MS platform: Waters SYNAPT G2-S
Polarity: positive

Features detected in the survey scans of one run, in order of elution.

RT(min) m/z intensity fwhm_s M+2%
4.29 247.134 1.8e4 20 -
4.29 400.082 1.8e4 20 -
4.29 275.128 1.4e4 15 -
4.29 231.139 6.9e3 15 -
4.29 118.066 6.0e3 15 -
4.29 431.123 5.4e3 12 -
4.29 249.149 5.4e3 20 -
4.29 105.071 5.1e3 15 -
4.29 172.977 4.8e3 15 -
4.29 403.090 4.7e3 15 -
4.29 219.139 4.1e3 20 -
4.29 199.023 4.1e3 20 -
4.29 163.113 4.0e3 15 -
4.29 263.068 3.9e3 20 -
4.29 141.019 3.7e3 28 -
4.29 202.068 3.6e3 20 -
4.29 223.134 3.1e3 28 -
4.29 145.102 3.0e3 33 -
4.29 171.081 2.9e3 28 -
4.29 143.087 2.9e3 28 -
4.29 382.071 2.8e3 32 -
4.29 205.123 2.8e3 36 -
4.29 159.118 2.7e3 15 -
4.29 177.128 2.4e3 20 -
4.29 119.087 2.4e3 15 -
4.29 284.072 2.3e3 20 -
4.29 128.063 2.3e3 25 -
4.29 147.118 2.2e3 15 -
4.29 131.086 2.2e3 15 -
4.29 109.102 1.9e3 28 -
4.29 235.096 1.9e3 24 -
4.35 293.147 4.0e5 17 1
4.35 271.166 1.5e5 20 -
4.35 130.051 2.8e4 17 -
4.35 125.097 1.7e4 17 -
4.35 147.078 1.5e4 20 -
4.35 129.067 1.4e4 17 -
4.35 315.130 1.0e4 17 -
4.35 355.174 4.8e3 20 -
4.41 330.229 4.1e3 15 -
